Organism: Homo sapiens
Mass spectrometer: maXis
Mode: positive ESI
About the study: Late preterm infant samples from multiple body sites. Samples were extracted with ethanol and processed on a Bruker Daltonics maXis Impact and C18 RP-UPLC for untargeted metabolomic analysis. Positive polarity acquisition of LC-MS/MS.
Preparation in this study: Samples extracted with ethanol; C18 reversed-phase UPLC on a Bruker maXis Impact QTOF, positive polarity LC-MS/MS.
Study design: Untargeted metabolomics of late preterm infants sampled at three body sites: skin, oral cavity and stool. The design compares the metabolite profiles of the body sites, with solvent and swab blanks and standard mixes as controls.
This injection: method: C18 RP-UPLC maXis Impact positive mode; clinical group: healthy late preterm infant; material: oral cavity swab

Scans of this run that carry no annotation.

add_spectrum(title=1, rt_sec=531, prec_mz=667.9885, ions=[(157.1071, 68), (337.1107, 69), (389.2509, 52), (447.2955, 69), (505.3466, 51), (563.3840, 53), (621.4299, 67), (664.4771, 40), (665.4409, 41), (665.5020, 100)])

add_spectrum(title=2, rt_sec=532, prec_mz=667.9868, ions=[(117.0924, 76), (175.1323, 31), (351.1198, 31), (365.1427, 29), (371.2494, 28), (389.2590, 44), (447.2959, 35), (505.3467, 36), (563.3932, 37), (665.5031, 100)])

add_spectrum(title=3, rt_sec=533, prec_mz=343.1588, ions=[(105.0352, 88), (106.0406, 5), (149.0679, 4), (163.0777, 100), (164.0829, 17)])

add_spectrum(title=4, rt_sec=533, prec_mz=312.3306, ions=[(88.0774, 16), (105.0348, 22), (130.1236, 2), (149.0617, 51), (150.0639, 3), (242.2865, 2), (310.3162, 2), (312.3307, 100)])

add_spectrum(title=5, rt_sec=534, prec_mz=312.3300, ions=[(88.0763, 16), (89.0799, 2), (105.0341, 25), (149.0619, 69), (150.0644, 2), (310.3153, 5), (312.3309, 100)])

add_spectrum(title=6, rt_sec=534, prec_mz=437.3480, ions=[(109.1044, 2), (121.1009, 1), (135.1195, 2), (149.1346, 2), (173.1338, 2), (215.1460, 1), (215.1820, 1), (419.3329, 3), (435.2478, 1), (437.3463, 100)])

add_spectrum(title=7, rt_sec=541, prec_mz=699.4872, ions=[(117.0911, 2), (175.1360, 3), (186.1272, 3), (389.2556, 4), (447.2935, 3), (505.3378, 2), (563.3764, 2), (679.4789, 2), (697.4826, 2), (699.4866, 100)])

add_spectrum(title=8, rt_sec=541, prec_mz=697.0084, ions=[(117.0914, 45), (157.1242, 37), (175.1356, 97), (233.1797, 40), (389.2615, 80), (447.2950, 100), (505.3404, 95), (563.3822, 51), (621.4219, 62), (694.4565, 44)])

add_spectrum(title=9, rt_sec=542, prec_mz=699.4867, ions=[(117.0929, 5), (175.1354, 4), (389.2569, 4), (447.2981, 4), (505.3378, 4), (563.3823, 3), (621.4230, 2), (679.4708, 2), (697.4863, 2), (699.4874, 100)])

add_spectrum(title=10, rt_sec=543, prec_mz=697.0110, ions=[(117.0929, 69), (175.1350, 35), (337.1118, 23), (389.2549, 29), (447.2986, 35), (505.3477, 35), (563.3818, 30), (621.4249, 24), (693.4638, 100), (694.4731, 62)])

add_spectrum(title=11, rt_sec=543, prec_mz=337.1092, ions=[(298.3156, 28), (299.3222, 3), (335.1912, 6), (337.1089, 100)])

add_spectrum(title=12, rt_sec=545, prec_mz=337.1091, ions=[(298.3139, 18), (299.3130, 2), (335.1859, 5), (337.1088, 100)])

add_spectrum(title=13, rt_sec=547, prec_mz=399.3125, ions=[(95.0865, 11), (115.9648, 8), (133.9778, 5), (135.1202, 8), (147.1173, 10), (161.1355, 8), (176.9712, 8), (236.9963, 5), (397.3879, 5), (399.3129, 100)])

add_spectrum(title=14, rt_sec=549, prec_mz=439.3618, ions=[(105.0348, 4), (137.1361, 3), (147.1152, 5), (149.0977, 6), (163.1508, 4), (233.1594, 4), (233.1915, 4), (287.2406, 6), (301.2158, 7), (439.3624, 100)])

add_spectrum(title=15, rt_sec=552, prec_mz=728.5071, ions=[(117.0928, 3), (157.1065, 3), (175.1348, 4), (389.2525, 2), (447.2976, 4), (505.3458, 3), (563.3810, 3), (724.9731, 4), (725.4841, 4), (728.5074, 100)])

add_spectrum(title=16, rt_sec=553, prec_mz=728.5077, ions=[(117.0930, 2), (175.1365, 3), (186.1256, 2), (389.2541, 5), (447.2952, 3), (505.3363, 3), (563.3864, 3), (724.9854, 3), (725.4808, 3), (728.5082, 100)])

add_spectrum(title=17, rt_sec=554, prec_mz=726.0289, ions=[(117.0926, 100), (175.1331, 90), (186.1251, 68), (233.1746, 57), (389.2524, 66), (447.2991, 79), (505.3395, 78), (563.3843, 68), (679.4643, 62), (724.4779, 91)])

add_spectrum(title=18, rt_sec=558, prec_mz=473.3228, ions=[(249.0709, 18), (305.1330, 57), (306.1377, 12), (337.1092, 5), (361.1969, 100), (362.2001, 24), (363.2050, 5), (417.2596, 20), (418.2600, 4), (473.3248, 4)])

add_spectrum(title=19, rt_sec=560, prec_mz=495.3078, ions=[(184.0776, 4), (495.3067, 100)])

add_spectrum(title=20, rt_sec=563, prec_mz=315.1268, ions=[(105.0348, 28), (106.0380, 2), (149.0612, 100), (150.0640, 15)])

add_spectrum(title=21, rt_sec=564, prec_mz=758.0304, ions=[(117.0917, 6), (175.1341, 4), (184.0735, 4), (186.1261, 3), (389.2581, 5), (445.2370, 3), (447.2956, 4), (505.3399, 5), (563.3798, 3), (758.0310, 100)])

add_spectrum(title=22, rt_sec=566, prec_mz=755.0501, ions=[(115.0770, 51), (117.0921, 97), (175.1363, 70), (233.1778, 69), (389.2540, 83), (447.2986, 100), (505.3390, 97), (563.3834, 77), (621.4198, 58), (679.4713, 64)])

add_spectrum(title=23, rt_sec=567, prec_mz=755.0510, ions=[(117.0915, 88), (175.1338, 94), (186.1256, 65), (233.1768, 69), (389.2553, 86), (447.2953, 100), (505.3381, 84), (563.3843, 73), (621.4258, 73), (679.4710, 56)])

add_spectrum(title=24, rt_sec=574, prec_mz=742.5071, ions=[(87.0465, 9), (108.0889, 8), (171.1385, 5), (337.1089, 7), (365.1356, 5), (389.2609, 5), (417.2542, 5), (739.5644, 11), (740.5289, 5), (742.5045, 100)])

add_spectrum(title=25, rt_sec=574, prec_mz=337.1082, ions=[(95.0883, 5), (335.1845, 7), (337.1094, 100)])

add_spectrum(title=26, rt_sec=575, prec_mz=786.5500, ions=[(108.0868, 4), (117.0919, 6), (175.1357, 5), (186.1262, 4), (233.1764, 4), (447.2956, 4), (505.3426, 4), (563.3829, 6), (679.4660, 4), (786.5501, 100)])

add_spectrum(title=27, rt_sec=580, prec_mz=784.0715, ions=[(117.0923, 100), (175.1342, 94), (186.1262, 50), (233.1763, 42), (389.2535, 74), (447.2994, 72), (505.3389, 89), (563.3842, 75), (621.4252, 65), (679.4673, 58)])

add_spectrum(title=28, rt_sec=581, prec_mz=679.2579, ions=[(337.1078, 46), (338.1107, 13), (365.1389, 100), (366.1427, 20), (367.1472, 2)])

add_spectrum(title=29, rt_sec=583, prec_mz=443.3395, ions=[(179.0714, 5), (315.0985, 5), (371.1660, 5), (389.1740, 8), (443.3384, 100)])

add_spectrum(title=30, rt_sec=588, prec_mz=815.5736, ions=[(117.0917, 5), (175.1350, 5), (389.2562, 5), (447.2954, 6), (505.3409, 4), (563.3768, 5), (621.4198, 4), (679.4676, 4), (795.5528, 4), (815.5706, 100)])
